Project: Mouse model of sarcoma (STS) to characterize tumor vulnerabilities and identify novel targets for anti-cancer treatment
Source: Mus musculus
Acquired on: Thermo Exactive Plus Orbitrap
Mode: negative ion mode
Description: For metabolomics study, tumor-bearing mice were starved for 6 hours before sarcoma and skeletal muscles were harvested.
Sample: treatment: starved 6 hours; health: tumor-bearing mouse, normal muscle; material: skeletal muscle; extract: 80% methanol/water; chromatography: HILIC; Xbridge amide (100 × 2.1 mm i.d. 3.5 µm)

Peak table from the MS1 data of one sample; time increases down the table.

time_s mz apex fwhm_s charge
517 178.973 9.5e4 28 -
517 260.136 5.1e4 7 -
517 194.938 3.2e4 26 -
517 373.210 2.6e4 6 -
517 909.926 2.1e4 9 -
517 155.002 2.0e4 28 -
517 985.754 1.9e4 6 -
517 909.851 1.7e4 7 -
517 160.962 1.6e4 23 -
517 844.862 1.4e4 7 -
517 234.158 1.3e4 24 -
517 282.107 1.1e4 9 -
517 175.947 9.6e3 23 -
517 171.020 9.4e3 24 -
517 159.010 9.3e3 20 -
517 121.014 8.3e3 21 -
517 146.065 7.9e3 24 -
518 398.131 1.9e5 7 1
518 242.115 4.3e4 9 -
518 605.194 2.9e4 9 -
518 164.072 1.1e4 24 -
518 145.098 1.0e4 23 -
518 259.011 9.7e3 17 -
518 131.091 8.6e3 20 -
518 270.121 8.4e3 6 -
520 218.007 9.8e4 63 -
520 232.131 8.5e4 7 -
520 236.993 6.5e4 25 -
520 220.996 3.4e4 63 -
520 317.147 1.9e4 10 -
520 241.018 1.2e4 19 -
520 171.066 1.1e4 25 -
520 218.999 1.1e4 23 -
520 180.958 9.6e3 20 -
520 198.984 7.8e3 21 -
521 238.912 5.1e4 19 -
521 202.988 3.2e4 28 -
521 725.239 2.9e4 6 -
521 503.162 2.6e4 7 -
521 763.197 2.3e4 6 -
521 252.970 2.2e4 24 -
521 241.218 1.0e4 23 -
521 545.173 1.0e4 6 -
521 301.163 1.0e4 6 -
521 747.221 9.9e3 6 -
521 110.036 9.0e3 24 -
523 273.157 6.8e4 7 1
523 256.996 1.9e4 21 -
523 240.908 1.0e4 19 -
523 272.089 8.4e3 17 -
524 240.964 1.9e4 21 -
524 167.983 1.8e4 25 -
524 227.005 1.8e4 24 -
524 447.212 1.7e4 9 -
524 198.954 1.6e4 20 -
524 158.944 1.4e4 19 -
524 168.981 1.3e4 21 -
524 182.989 1.2e4 21 -
524 188.104 8.1e3 9 -
526 166.984 1.7e5 29 -
526 156.943 2.1e4 20 -
526 260.893 1.6e4 15 -
526 141.012 1.6e4 13 -
526 218.115 1.4e4 15 -
526 274.152 1.2e4 7 -
526 204.971 1.2e4 15 -
526 145.014 9.7e3 21 -
526 240.948 8.8e3 10 -
526 152.971 8.1e3 18 -
527 172.958 7.0e4 24 -
527 176.044 5.8e4 24 -
527 117.004 3.9e4 24 -
527 134.973 3.2e4 23 -
527 116.929 3.0e4 21 -
527 200.955 2.8e4 20 -
527 232.976 2.5e4 25 -
527 188.940 2.3e4 15 -
527 126.905 2.3e4 15 -
527 224.916 2.2e4 15 -
527 194.906 2.2e4 9 -
527 194.982 2.1e4 21 -
527 283.029 2.0e4 24 -
527 274.021 1.6e4 21 -
527 228.932 1.4e4 12 -
527 336.888 1.2e4 20 -
527 192.920 1.0e4 19 -
527 222.915 9.8e3 12 -
527 168.949 9.8e3 18 -
527 264.909 9.4e3 7 -
527 162.960 8.4e3 12 -
529 154.947 3.5e4 23 -
529 181.010 2.6e4 23 -
529 767.252 1.6e4 6 -
529 244.142 1.5e4 6 -
529 210.959 1.3e4 21 -
529 196.994 1.1e4 23 -
529 237.994 9.4e3 20 -
530 159.015 2.7e5 29 1
530 176.984 9.2e4 26 -
530 827.272 4.2e4 6 -
530 204.913 4.0e4 6 -
530 187.010 3.2e4 29 -
530 240.890 1.5e4 4 -
530 258.171 1.4e4 24 -
530 150.042 1.4e4 25 -
530 244.906 1.1e4 6 -
532 141.023 1.5e4 24 -
532 113.025 1.2e4 24 -
533 119.017 2.4e5 36 -
533 160.949 2.1e5 5 -
533 116.960 1.7e5 6 -
533 192.018 1.6e5 5 -
533 230.914 1.4e5 5 -
533 236.919 1.3e5 5 -
533 150.947 9.2e4 4 -
533 384.996 7.5e4 11 -
533 196.983 6.4e4 5 -
533 256.939 5.6e4 4 -
533 246.063 3.2e4 5 -
533 203.030 2.5e4 52 -
533 135.051 2.1e4 4 -
534 278.929 3.3e5 5 -
534 334.839 3.2e5 5 -
534 376.907 2.7e5 5 -
534 432.816 2.4e5 4 -
534 352.868 2.3e5 4 -
534 196.926 1.9e5 5 -
534 232.903 1.8e5 6 -
534 337.092 1.8e5 5 -
534 328.891 1.5e5 5 -
534 280.888 1.4e5 5 -
534 254.891 1.3e5 5 -
534 394.860 1.2e5 4 -
534 289.995 1.0e5 6 -
534 296.883 9.6e4 5 -
534 290.935 7.0e4 6 -
534 357.000 6.8e4 8 -
534 463.979 6.4e4 10 -
534 237.989 6.1e4 11 -
534 314.906 5.8e4 4 -
534 246.146 5.0e4 5 -
534 196.945 4.4e4 7 -
534 101.061 1.7e4 28 -
535 548.820 2.1e5 21 -
535 628.772 1.6e5 6 -
535 378.865 1.5e5 5 -
535 214.956 1.3e5 21 -
535 116.978 1.2e5 19 -
535 524.844 7.1e4 8 -
535 228.039 4.8e4 10 -
535 115.984 2.9e4 5 -
537 646.803 2.4e5 20 -
537 572.861 2.0e5 24 -
537 564.852 1.7e5 16 -
537 574.820 1.3e5 19 -
537 156.970 1.1e5 12 -
537 137.996 9.8e4 21 -
537 292.924 9.4e4 23 -
537 492.913 8.2e4 7 -
537 574.859 6.8e4 21 -
537 387.973 6.0e4 21 -
537 156.962 5.3e4 16 -
537 702.846 4.8e4 13 -
537 397.982 3.4e4 17 -
537 536.862 2.9e4 7 -
538 526.833 3.2e5 15 -
538 650.855 3.2e5 15 1
538 592.831 2.4e5 16 -
538 492.873 2.0e5 16 -
538 756.770 1.9e5 13 -
538 256.947 1.9e5 21 -
538 454.900 1.8e5 16 -
538 624.813 1.8e5 15 -
538 670.840 1.7e5 16 -
538 332.878 1.6e5 20 -
538 156.926 1.6e5 7 -
538 157.013 1.6e5 15 -
538 853.751 1.6e5 12 -
538 802.820 1.5e5 12 -
538 430.855 1.5e5 20 -
538 770.778 1.4e5 13 -
538 828.819 1.2e5 10 -
538 528.832 1.2e5 16 -
538 866.797 1.2e5 10 -
538 722.790 1.1e5 14 -
538 706.783 1.1e5 14 -
538 813.775 1.0e5 3 1
538 674.798 9.5e4 16 -
538 494.871 8.4e4 6 -
538 566.850 8.3e4 15 -
538 730.881 8.2e4 12 -
538 968.730 8.1e4 8 -
538 772.774 7.2e4 14 -
538 586.865 7.1e4 15 -
538 658.791 7.1e4 16 -
538 576.818 7.0e4 17 -
538 648.800 6.8e4 17 -
538 682.847 6.5e4 14 -
538 902.796 6.1e4 7 -
538 760.749 5.9e4 16 -
538 662.829 5.9e4 10 -
538 398.893 5.5e4 9 -
538 608.911 4.9e4 15 -
538 923.705 4.9e4 14 -
538 716.300 4.2e4 8 -
538 897.726 2.8e4 8 -
539 736.802 3.4e5 12 1
539 886.768 3.0e5 12 1
539 735.803 2.9e5 10 -
539 240.952 2.8e5 15 -
539 704.842 2.8e5 10 -
539 787.797 2.5e5 12 -
539 952.726 1.9e5 10 -
539 299.003 1.8e5 23 -
539 728.883 1.8e5 10 -
539 494.957 1.7e5 14 -
539 786.293 1.5e5 9 1
539 868.755 1.3e5 10 -
539 714.798 1.2e5 14 -
539 715.797 1.1e5 10 1
539 863.803 1.1e5 5 1
539 737.303 1.1e5 9 -
539 160.993 1.0e5 14 -
539 510.934 1.0e5 16 -
539 900.798 1.0e5 10 -
539 736.304 1.0e5 8 -
539 830.818 9.8e4 9 -
539 884.271 9.8e4 5 -
539 688.316 9.7e4 10 -
539 826.860 9.6e4 12 -
539 870.753 8.7e4 8 -
539 834.283 8.6e4 9 -
539 665.808 8.2e4 14 -
539 953.226 8.1e4 9 -
539 672.838 7.9e4 8 -
539 911.792 7.5e4 8 -
539 903.241 7.3e4 8 -
539 892.823 7.1e4 7 -
539 746.778 6.8e4 16 -
539 926.797 6.3e4 5 -
539 990.800 6.0e4 5 -
539 242.950 5.4e4 13 -
539 780.825 5.3e4 13 -
539 863.761 4.9e4 9 -
540 788.792 3.4e5 9 1
540 510.884 3.1e5 14 -
540 608.861 3.0e5 13 1
540 903.735 2.9e5 10 1
540 984.745 2.9e5 9 1
540 854.748 2.6e5 13 1
540 833.780 2.5e5 8 -
540 834.779 2.4e5 10 1
540 944.811 2.1e5 8 -
540 805.758 1.9e5 13 1
540 938.735 1.9e5 14 -
540 953.724 1.9e5 9 1
540 672.797 1.8e5 16 -
540 912.791 1.7e5 7 1
540 940.740 1.7e5 14 -
540 584.867 1.6e5 16 -
540 902.738 1.6e5 9 -
540 396.980 1.5e5 21 -
540 732.839 1.4e5 8 -
540 961.780 1.4e5 6 1
540 931.758 1.4e5 10 -
540 835.280 1.2e5 8 2
540 390.900 1.2e5 19 -
540 844.759 1.1e5 7 -
540 706.841 1.1e5 12 -
540 763.788 1.0e5 6 -
540 666.807 9.7e4 13 -
540 765.787 9.6e4 12 -
540 785.294 9.1e4 7 -
540 856.247 9.0e4 8 2
540 112.732 8.9e4 10 -
540 954.223 8.7e4 9 2
540 883.271 8.4e4 7 -
540 981.251 8.0e4 6 -
540 804.819 7.6e4 9 -
540 356.923 7.4e4 19 -
540 862.803 6.6e4 7 -
540 496.955 6.3e4 9 -
540 108.975 6.3e4 7 -
540 496.870 5.8e4 7 -
540 820.768 5.5e4 12 -
540 770.817 5.3e4 14 -
540 590.888 4.7e4 10 -
540 452.887 4.5e4 10 -
540 137.227 4.2e4 8 -
540 925.699 2.7e4 13 -
540 878.802 2.5e4 7 -
540 132.946 2.4e4 19 -
541 932.757 2.6e5 7 1
541 730.841 1.7e5 10 -
541 144.973 1.4e5 19 -
541 951.728 1.3e5 8 -
541 687.317 9.8e4 9 -
541 337.975 9.3e4 14 -
541 764.788 9.3e4 13 2
541 258.964 9.0e4 14 -
541 466.874 8.6e4 17 -
541 966.731 7.7e4 12 -
541 453.906 6.7e4 17 -
541 805.262 5.1e4 9 -
541 828.857 3.7e4 9 -
541 934.096 2.6e4 5 -
541 945.727 2.4e4 10 -
542 904.238 1.1e5 9 1
542 156.928 9.6e4 12 -
542 626.812 8.3e4 15 -
542 314.931 8.0e4 16 -
542 868.795 6.4e4 9 -
542 874.716 4.5e4 14 -
543 311.938 3.4e5 17 -
543 354.925 3.1e5 19 1
543 412.907 2.7e5 16 -
543 804.760 1.6e5 12 -
543 768.819 1.4e5 15 -
543 412.958 1.3e5 20 -
543 352.928 1.3e5 12 -
543 755.772 1.2e5 14 -
543 807.755 8.0e4 13 1
543 855.249 8.0e4 9 -
543 964.774 7.6e4 12 -
543 254.957 7.6e4 13 -
543 156.973 7.0e4 12 -
543 858.726 6.7e4 9 -
543 689.313 6.2e4 10 -
543 738.299 6.2e4 8 -
543 932.261 5.3e4 6 -
543 554.896 5.3e4 8 -
543 366.961 5.0e4 15 -
543 554.876 4.9e4 14 -
543 610.861 4.6e4 9 -
543 157.032 4.6e4 6 -
543 833.742 4.5e4 10 -
543 706.891 3.8e4 8 -
545 652.853 7.3e4 10 -
545 157.005 7.2e4 16 -
545 743.784 6.9e4 16 -
545 396.894 6.4e4 19 -
545 143.979 6.3e4 14 -
545 156.964 6.2e4 12 -
545 564.791 5.7e4 12 -
546 744.782 2.4e5 16 1
546 394.896 2.2e5 20 -
546 922.704 1.2e5 16 -
546 924.704 1.0e5 10 -
546 757.770 8.0e4 13 -
546 331.883 4.1e4 20 -
546 429.860 4.1e4 9 -
546 114.056 3.9e4 15 -
546 926.702 3.6e4 12 -
546 156.952 3.3e4 9 -
546 592.934 3.2e4 14 -
547 726.750 1.8e5 12 1
547 824.726 1.6e5 17 1
547 314.980 1.5e5 24 -
547 160.968 1.2e5 21 -
547 707.781 1.1e5 7 1
547 788.767 9.8e4 6 -
547 396.876 9.0e4 21 -
547 690.789 8.9e4 7 -
547 313.936 8.2e4 19 -
547 630.769 5.9e4 12 -
547 550.819 5.9e4 11 -
547 662.769 5.4e4 17 -
547 667.806 3.2e4 7 -
547 485.950 3.1e4 14 -
548 546.823 3.5e5 21 1
548 388.912 2.3e5 21 -
548 494.854 1.1e5 19 -
548 476.842 1.0e5 13 -
548 488.887 5.3e4 19 -
548 592.812 5.3e4 19 -
548 380.863 4.8e4 10 -
548 213.961 4.6e4 13 -
548 468.924 4.3e4 13 -
548 298.917 3.8e4 5 -
548 300.005 3.5e4 13 -
548 373.922 3.1e4 12 -
548 304.229 2.7e4 8 -
548 790.770 2.6e4 7 -
549 628.772 1.7e5 10 -
549 296.919 1.3e5 21 -
549 486.889 1.2e5 21 -
549 466.813 7.4e4 9 -
549 298.899 5.4e4 11 -
549 452.842 4.4e4 6 -
549 494.835 4.1e4 10 -
549 301.000 3.6e4 21 -
549 398.978 3.2e4 11 -
549 468.872 2.7e4 5 -
549 468.811 2.5e4 5 -
549 115.040 2.4e4 8 -
549 368.897 2.0e4 7 -
550 590.814 9.9e4 13 -
550 214.936 6.8e4 7 -
550 194.956 4.9e4 10 -
550 272.970 4.6e4 8 -
